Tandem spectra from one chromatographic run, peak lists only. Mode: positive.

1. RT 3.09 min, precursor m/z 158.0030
mz <- c(56.9656, 60.9871, 70.0658, 74.0243, 74.9382, 75.9360, 78.9976, 84.0813, 86.0970, 88.0397, 93.9463, 97.0080, 106.9923, 112.0758, 115.9642, 116.9616, 120.0239, 125.0027, 130.0080, 134.9723, 148.0186, 158.0040)
intensity <- c(2, 2, 2, 2, 2, 9, 23, 1, 3, 2, 3, 70, 66, 3, 2, 9, 3, 100, 5, 6, 6, 2)

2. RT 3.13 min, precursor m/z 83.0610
mz <- c(55.0550, 56.0503, 71.0300, 83.0609)
intensity <- c(7, 4, 5, 100)

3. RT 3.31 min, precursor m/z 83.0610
mz <- c(55.0550, 71.0296, 83.0609)
intensity <- c(13, 6, 100)

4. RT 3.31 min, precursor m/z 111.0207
mz <- c(56.9656, 57.9356, 68.0081, 77.0134, 78.9995, 88.0047, 93.0700, 97.0100, 106.0154)
intensity <- c(1, 1, 2, 3, 3, 100, 1, 59, 2)

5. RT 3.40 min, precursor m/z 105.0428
mz <- c(53.0394, 79.0549, 95.0495, 103.0545, 105.0451)
intensity <- c(14, 100, 55, 77, 34)

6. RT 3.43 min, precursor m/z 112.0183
mz <- c(56.9656, 59.9310, 68.0081, 70.0657, 70.9425, 70.9585, 77.0134, 79.9970, 84.0813, 86.0184, 88.0046, 89.0024, 97.0098, 98.0077, 100.0112, 107.0128, 112.0183)
intensity <- c(2, 2, 2, 2, 2, 5, 5, 3, 2, 2, 5, 100, 5, 58, 3, 4, 1)

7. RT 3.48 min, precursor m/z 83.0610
mz <- c(55.0551, 61.9668, 78.0930, 83.0609)
intensity <- c(5, 4, 4, 100)

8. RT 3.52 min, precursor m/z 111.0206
mz <- c(56.9656, 57.9355, 77.0135, 78.9993, 87.0049, 88.0047, 97.0100, 98.9616, 100.0120, 106.0154)
intensity <- c(3, 2, 3, 4, 1, 100, 58, 2, 3, 3)

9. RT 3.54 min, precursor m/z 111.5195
mz <- c(55.0551, 56.9656, 57.9355, 60.0452, 61.0404, 67.9903, 68.0083, 70.0659, 70.9585, 77.0134, 78.9997, 79.9974, 84.0812, 86.0188, 88.0047, 89.0024, 97.0100, 98.0077, 98.9614, 100.0118, 106.0151)
intensity <- c(1, 6, 2, 1, 1, 1, 4, 2, 2, 8, 1, 2, 1, 2, 100, 56, 58, 34, 1, 6, 4)

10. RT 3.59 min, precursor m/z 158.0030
mz <- c(56.9655, 60.9873, 70.0658, 74.0244, 74.9381, 75.9360, 78.9976, 84.0813, 93.9463, 97.0080, 106.9923, 111.9569, 112.0760, 115.9645, 116.9617, 120.0236, 125.0027, 130.0081, 134.9724, 135.0034, 148.0185, 158.0033)
intensity <- c(1, 2, 2, 1, 3, 13, 22, 2, 5, 68, 63, 1, 4, 3, 15, 4, 100, 9, 11, 1, 8, 3)

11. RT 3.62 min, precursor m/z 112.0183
mz <- c(56.9655, 59.9309, 61.0403, 68.0081, 68.0499, 70.0657, 70.9586, 77.0134, 79.9968, 84.0815, 88.0047, 89.0024, 97.0100, 98.0076, 100.0115, 100.9571, 107.0128, 112.0183)
intensity <- c(2, 2, 2, 2, 1, 2, 4, 5, 3, 1, 6, 100, 3, 60, 6, 1, 4, 2)

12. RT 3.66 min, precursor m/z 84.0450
mz <- c(56.0503, 84.0449)
intensity <- c(19, 100)

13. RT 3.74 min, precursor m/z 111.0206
mz <- c(56.9656, 77.0135, 78.9995, 88.0047, 97.0099, 98.9615, 100.0112, 106.0151)
intensity <- c(3, 1, 4, 100, 66, 1, 2, 4)

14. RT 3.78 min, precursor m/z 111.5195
mz <- c(56.9655, 57.9355, 68.0083, 70.9426, 70.9585, 77.0134, 78.9995, 88.0047, 89.0024, 93.0701, 97.0100, 98.0076, 100.0113, 107.0127)
intensity <- c(2, 2, 2, 1, 1, 7, 2, 100, 48, 1, 47, 32, 8, 2)

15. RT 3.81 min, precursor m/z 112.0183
mz <- c(56.9654, 59.9309, 68.0082, 70.0657, 70.9423, 70.9585, 77.0133, 79.9971, 84.0813, 88.0048, 89.0024, 97.0099, 98.0076, 100.0115, 101.0114, 107.0129, 112.0182)
intensity <- c(2, 2, 3, 2, 2, 3, 4, 3, 2, 6, 100, 3, 53, 6, 2, 3, 2)

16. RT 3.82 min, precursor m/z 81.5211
mz <- c(53.0394, 54.0345, 56.9656, 79.0547)
intensity <- c(9, 6, 100, 29)

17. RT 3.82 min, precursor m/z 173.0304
mz <- c(71.9300, 72.9378, 78.9977, 80.9931, 89.9402, 90.9482, 97.0080, 99.0037, 104.0088, 107.9508, 122.0194, 125.9612, 130.9665, 131.9679, 132.0037, 145.0352, 148.9771, 149.9406, 149.9622, 149.9796, 150.0142, 173.0300)
intensity <- c(3, 5, 3, 4, 5, 4, 4, 30, 5, 6, 100, 4, 8, 8, 42, 8, 7, 4, 3, 9, 94, 10)

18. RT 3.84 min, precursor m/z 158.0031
mz <- c(56.9655, 60.9872, 70.0658, 74.9381, 75.9360, 78.9976, 84.0812, 93.9463, 95.0858, 97.0080, 106.9923, 111.9567, 112.0759, 112.1123, 115.9642, 116.9619, 120.0239, 125.0027, 130.0080, 134.9725, 148.0185, 158.0033)
intensity <- c(1, 2, 2, 4, 17, 26, 2, 7, 1, 66, 61, 1, 5, 2, 4, 18, 5, 100, 8, 15, 8, 3)

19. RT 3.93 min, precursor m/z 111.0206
mz <- c(56.9656, 77.0134, 78.9993, 83.0609, 88.0047, 97.0099, 100.0115, 106.0150)
intensity <- c(2, 2, 4, 1, 100, 52, 3, 2)

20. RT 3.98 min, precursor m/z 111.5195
mz <- c(56.9654, 57.9355, 60.0449, 61.0401, 68.0081, 70.9586, 77.0134, 78.9994, 79.9970, 83.0610, 84.9463, 86.0185, 88.0047, 89.0024, 97.0100, 98.0077, 98.9619, 100.0116, 106.0150)
intensity <- c(6, 2, 1, 2, 2, 2, 7, 2, 2, 1, 1, 2, 100, 58, 60, 37, 1, 9, 5)

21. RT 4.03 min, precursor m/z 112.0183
mz <- c(56.9655, 59.9309, 68.0082, 70.0656, 70.9585, 77.0134, 79.9970, 84.0812, 88.0048, 89.0023, 97.0100, 98.0077, 100.0114, 101.0113, 107.0128, 112.0182)
intensity <- c(2, 2, 2, 1, 3, 4, 2, 2, 7, 100, 3, 52, 5, 2, 2, 2)

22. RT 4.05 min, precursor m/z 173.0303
mz <- c(56.9655, 72.0814, 72.9377, 80.9932, 89.9402, 90.9037, 97.0081, 99.0037, 104.0089, 107.9507, 122.0194, 125.9612, 130.9666, 131.9684, 132.0037, 136.0703, 145.0353, 148.9771, 149.9406, 149.9795, 150.0142, 173.0300)
intensity <- c(9, 8, 4, 4, 4, 3, 4, 31, 6, 5, 100, 3, 7, 6, 40, 6, 7, 7, 3, 8, 95, 12)

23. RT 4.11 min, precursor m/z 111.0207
mz <- c(57.9356, 77.0135, 78.9996, 88.0048, 97.0100, 98.9619, 100.0121, 106.0151, 111.0205)
intensity <- c(1, 1, 3, 100, 52, 1, 3, 3, 1)

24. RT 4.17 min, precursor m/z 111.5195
mz <- c(56.9655, 57.9355, 60.0451, 68.0082, 70.9586, 77.0135, 78.9993, 79.9973, 88.0048, 89.0024, 91.0058, 97.0100, 98.0077, 100.0114, 106.0153, 107.0132)
intensity <- c(4, 2, 1, 1, 1, 4, 1, 2, 100, 49, 1, 52, 28, 10, 3, 1)

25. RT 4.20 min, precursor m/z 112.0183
mz <- c(56.9655, 59.9309, 70.0657, 70.9585, 77.0134, 79.9970, 84.0812, 88.0046, 89.0024, 97.0098, 98.0077, 100.0114, 107.0129, 112.0183)
intensity <- c(2, 2, 2, 3, 4, 3, 2, 6, 100, 3, 59, 7, 4, 3)

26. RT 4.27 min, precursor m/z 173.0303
mz <- c(71.9300, 72.9377, 80.9932, 89.9403, 90.9037, 90.9409, 90.9481, 97.0080, 99.0037, 104.0089, 107.9508, 108.9511, 122.0194, 125.9613, 130.9665, 131.9687, 132.0037, 145.0353, 148.9771, 149.9798, 150.0142, 173.0300)
intensity <- c(3, 3, 5, 4, 2, 2, 2, 4, 29, 5, 5, 2, 100, 3, 6, 6, 38, 8, 5, 7, 93, 12)

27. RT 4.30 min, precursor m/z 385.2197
mz <- c(70.9736, 83.0498, 107.0854, 385.2206)
intensity <- c(16, 12, 6, 100)

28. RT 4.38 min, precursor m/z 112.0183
mz <- c(59.9310, 70.9585, 77.0134, 79.9969, 88.0047, 89.0024, 97.0097, 98.0077, 100.0114, 100.9572, 101.0122, 107.0128, 112.0183)
intensity <- c(1, 2, 2, 3, 5, 100, 2, 52, 5, 1, 2, 3, 2)

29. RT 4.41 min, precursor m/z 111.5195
mz <- c(56.9655, 57.9356, 77.0133, 78.9994, 88.0047, 89.0024, 97.0099, 98.0076, 100.0113, 106.0151)
intensity <- c(2, 4, 4, 4, 100, 56, 54, 31, 6, 3)

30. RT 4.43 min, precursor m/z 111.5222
mz <- c(56.9655, 57.9354, 77.0135, 78.9996, 79.9974, 88.0047, 89.0023, 97.0100, 98.0076, 98.9616, 100.0112, 106.0154, 107.0127)
intensity <- c(1, 3, 1, 2, 3, 100, 54, 55, 28, 1, 9, 3, 1)

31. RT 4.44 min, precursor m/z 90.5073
mz <- c(56.9657, 72.0814)
intensity <- c(16, 100)

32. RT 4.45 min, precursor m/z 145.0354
mz <- c(60.9872, 62.9297, 71.0497, 78.9976, 84.9600, 97.0081, 99.0036, 99.0445, 103.9557, 104.0088, 120.0237, 121.9663, 122.0194, 127.0392, 140.0299, 145.0354)
intensity <- c(3, 4, 2, 6, 2, 12, 1, 7, 2, 4, 1, 11, 100, 2, 3, 11)

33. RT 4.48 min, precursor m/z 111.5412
mz <- c(56.9655, 57.9356, 59.9310, 68.0082, 70.9584, 77.0135, 78.9995, 79.9969, 88.0048, 89.0024, 97.0100, 98.0076, 98.9619, 100.0112, 106.0151)
intensity <- c(1, 4, 1, 2, 1, 4, 4, 2, 100, 95, 58, 51, 1, 12, 4)

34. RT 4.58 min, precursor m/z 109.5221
mz <- c(67.0548, 68.0502, 71.9410, 72.9378, 74.9983, 77.9994, 81.0705, 82.0660, 86.0068, 87.0046, 90.9482, 92.0498, 96.0099, 98.0140)
intensity <- c(4, 1, 2, 4, 5, 11, 1, 5, 4, 100, 1, 1, 14, 9)

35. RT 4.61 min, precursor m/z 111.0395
mz <- c(57.9357, 78.9995, 88.0048, 97.0100, 100.0120, 106.0152)
intensity <- c(1, 1, 100, 58, 4, 3)

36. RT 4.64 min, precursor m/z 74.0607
mz <- c(50.5943, 50.6521, 56.0502, 57.0342, 57.6726, 71.7403, 74.0606)
intensity <- c(1, 1, 42, 17, 1, 2, 100)

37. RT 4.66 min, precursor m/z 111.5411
mz <- c(56.9656, 57.9356, 59.9310, 68.0081, 70.0657, 70.9585, 77.0134, 78.9995, 79.9971, 84.0814, 88.0048, 89.0024, 91.0058, 97.0100, 98.0077, 100.0111, 100.9573, 106.0153, 107.0127)
intensity <- c(1, 2, 1, 1, 1, 1, 4, 3, 2, 1, 95, 100, 1, 60, 56, 14, 1, 4, 4)

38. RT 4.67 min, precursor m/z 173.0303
mz <- c(71.0163, 72.9375, 80.9932, 89.9404, 90.9037, 90.9409, 90.9480, 97.0078, 99.0037, 104.0089, 107.9505, 122.0194, 125.9612, 130.9664, 131.9693, 132.0038, 145.0352, 148.9771, 149.9399, 149.9794, 150.0142, 173.0299)
intensity <- c(4, 2, 5, 4, 2, 2, 2, 2, 28, 7, 6, 100, 2, 7, 7, 36, 8, 7, 2, 5, 94, 13)

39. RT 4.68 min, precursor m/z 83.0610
mz <- c(55.0549, 71.0599, 71.0634, 79.0190, 83.0609)
intensity <- c(7, 14, 7, 6, 100)

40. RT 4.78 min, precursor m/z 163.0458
mz <- c(56.9655, 71.8912, 79.0546, 80.9456, 84.9601, 93.0699, 98.9413, 98.9561, 105.0338, 107.0856, 116.9664, 117.0701, 121.1013, 121.9570, 122.0193, 135.1167, 138.0343, 139.9822, 140.0299, 145.0643, 149.9727, 163.0461)
intensity <- c(2, 1, 2, 25, 1, 1, 1, 9, 3, 2, 45, 7, 2, 10, 6, 2, 7, 88, 100, 5, 1, 48)

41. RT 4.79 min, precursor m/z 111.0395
mz <- c(57.9355, 78.9996, 88.0047, 97.0100, 100.0113, 106.0152)
intensity <- c(2, 3, 100, 51, 3, 2)

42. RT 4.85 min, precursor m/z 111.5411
mz <- c(55.0424, 56.9655, 57.9355, 59.9311, 68.0081, 77.0132, 78.9994, 79.9971, 84.9460, 86.0183, 88.0047, 89.0023, 97.0099, 98.0076, 98.9613, 100.0113, 106.0154, 107.0128)
intensity <- c(1, 2, 2, 1, 1, 2, 2, 5, 1, 1, 100, 85, 61, 50, 1, 15, 1, 4)

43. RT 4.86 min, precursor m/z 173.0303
mz <- c(72.9378, 78.9976, 80.9932, 89.9403, 90.9037, 90.9482, 97.0081, 99.0037, 104.0089, 107.9509, 108.9512, 122.0194, 125.9608, 130.9666, 131.9677, 132.0037, 145.0353, 148.9771, 149.9405, 149.9786, 150.0142, 173.0300)
intensity <- c(2, 2, 5, 4, 2, 2, 3, 29, 6, 5, 2, 100, 4, 6, 6, 41, 11, 5, 2, 8, 93, 14)

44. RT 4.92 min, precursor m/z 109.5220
mz <- c(67.0549, 71.9409, 72.9378, 74.9981, 77.9993, 82.0656, 86.0070, 87.0045, 89.0087, 90.9481, 92.0498, 96.0097, 98.0140)
intensity <- c(5, 1, 3, 4, 14, 5, 1, 100, 1, 3, 1, 13, 10)

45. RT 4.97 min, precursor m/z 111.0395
mz <- c(57.9355, 78.9993, 88.0047, 97.0099, 100.0112, 106.0151)
intensity <- c(2, 4, 100, 54, 4, 3)

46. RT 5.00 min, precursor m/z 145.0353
mz <- c(60.9872, 62.9298, 71.0497, 78.9976, 97.0081, 99.0444, 103.9559, 104.0089, 120.0238, 121.9664, 122.0194, 127.0390, 140.0299, 145.0353)
intensity <- c(3, 7, 4, 7, 12, 12, 3, 4, 1, 16, 100, 3, 2, 17)

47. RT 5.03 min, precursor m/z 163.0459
mz <- c(56.9657, 79.0550, 80.9456, 81.0705, 84.9605, 93.0706, 98.9561, 105.0337, 107.0863, 116.9664, 117.0704, 121.1016, 121.9575, 122.0194, 138.0341, 139.9822, 140.0299, 145.0651, 163.0462)
intensity <- c(2, 2, 25, 1, 1, 1, 8, 10, 3, 35, 3, 1, 6, 7, 8, 73, 100, 4, 57)

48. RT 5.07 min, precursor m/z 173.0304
mz <- c(72.9377, 78.9975, 80.9931, 89.9403, 90.9480, 97.0080, 99.0037, 104.0090, 107.9507, 108.9511, 122.0195, 125.9611, 130.9666, 131.9688, 132.0037, 145.0355, 148.9772, 149.9408, 149.9615, 149.9797, 150.0143, 173.0300)
intensity <- c(3, 2, 4, 4, 2, 4, 32, 6, 5, 2, 100, 3, 6, 6, 40, 11, 6, 2, 2, 7, 99, 16)

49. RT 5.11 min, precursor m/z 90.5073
mz <- c(56.9655, 72.0814)
intensity <- c(6, 100)

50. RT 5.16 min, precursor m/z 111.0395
mz <- c(57.9356, 78.9992, 88.0047, 97.0099, 100.0112, 106.0151)
intensity <- c(2, 3, 100, 51, 4, 2)

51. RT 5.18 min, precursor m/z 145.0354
mz <- c(60.9872, 62.9298, 71.0056, 71.0497, 78.9976, 97.0081, 99.0039, 99.0445, 103.9558, 104.0089, 120.0239, 121.9664, 122.0194, 127.0389, 140.0300, 145.0353)
intensity <- c(3, 9, 1, 3, 6, 12, 1, 9, 2, 5, 2, 21, 100, 1, 4, 17)

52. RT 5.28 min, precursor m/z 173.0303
mz <- c(71.9298, 72.9377, 78.9975, 80.9931, 89.9404, 90.9482, 97.0080, 99.0037, 104.0091, 107.9506, 108.9513, 122.0194, 125.9612, 130.9665, 131.9683, 132.0037, 145.0353, 148.9770, 149.9400, 149.9795, 150.0142, 173.0301)
intensity <- c(2, 4, 2, 4, 4, 3, 3, 30, 6, 4, 2, 100, 2, 6, 5, 39, 11, 5, 2, 7, 94, 18)

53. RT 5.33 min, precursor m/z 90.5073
mz <- c(56.9655, 70.0657, 72.0814)
intensity <- c(6, 5, 100)

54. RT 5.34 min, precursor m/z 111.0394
mz <- c(56.9655, 78.9993, 88.0047, 97.0100, 100.0112, 106.0151)
intensity <- c(1, 3, 100, 61, 4, 3)

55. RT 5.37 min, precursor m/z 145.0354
mz <- c(60.9872, 62.9298, 71.0498, 78.9976, 97.0080, 99.0034, 99.0444, 103.9559, 104.0090, 121.9664, 122.0194, 127.0392, 140.0298, 145.0353)
intensity <- c(3, 9, 3, 6, 13, 1, 9, 4, 4, 21, 100, 2, 4, 16)

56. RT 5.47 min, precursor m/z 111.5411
mz <- c(56.9656, 57.9356, 59.9310, 70.9924, 77.0134, 78.9994, 79.9974, 88.0047, 89.0023, 94.0287, 97.0099, 98.0076, 100.0113, 100.9571, 106.0149, 107.0129)
intensity <- c(2, 2, 1, 1, 2, 2, 5, 100, 88, 1, 46, 63, 23, 1, 2, 2)

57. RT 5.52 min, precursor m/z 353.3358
mz <- c(57.0342, 57.0706, 85.0289, 95.0859, 153.1584, 183.1744, 285.2057, 353.3355)
intensity <- c(2, 2, 100, 1, 2, 1, 5, 44)

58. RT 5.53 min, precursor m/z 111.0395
mz <- c(57.9355, 78.9992, 88.0047, 97.0099, 100.0120, 106.0152)
intensity <- c(2, 4, 100, 56, 5, 4)

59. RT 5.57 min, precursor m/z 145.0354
mz <- c(60.9873, 62.9298, 71.0497, 78.9976, 97.0081, 99.0037, 99.0445, 103.9559, 104.0089, 120.0240, 121.9664, 122.0194, 127.0391, 140.0300, 145.0353)
intensity <- c(3, 11, 2, 5, 14, 2, 10, 5, 4, 2, 25, 100, 2, 4, 18)

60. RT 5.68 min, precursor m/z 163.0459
mz <- c(71.0616, 80.9306, 80.9456, 93.0702, 98.9561, 98.9754, 105.0340, 107.0860, 116.9665, 117.0700, 121.1015, 121.9572, 122.0194, 138.0342, 139.9823, 140.0299, 163.0459)
intensity <- c(3, 4, 17, 1, 5, 1, 2, 2, 24, 1, 2, 8, 6, 6, 50, 100, 58)

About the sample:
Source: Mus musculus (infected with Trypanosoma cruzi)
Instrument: Q Exactive
Preparation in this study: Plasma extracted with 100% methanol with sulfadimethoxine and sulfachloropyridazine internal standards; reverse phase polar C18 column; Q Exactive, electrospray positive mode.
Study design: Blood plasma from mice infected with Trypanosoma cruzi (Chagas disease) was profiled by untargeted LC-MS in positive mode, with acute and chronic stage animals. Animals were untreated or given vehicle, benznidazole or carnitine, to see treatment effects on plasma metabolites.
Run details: health: acute Chagas disease; treatment: carnitine; latitude and longitude as deposited: 35.19 N, 97.44 W; material: blood plasma; method: polar C18, positive mode, Q Exactive; extract: methanol (100%)
Title: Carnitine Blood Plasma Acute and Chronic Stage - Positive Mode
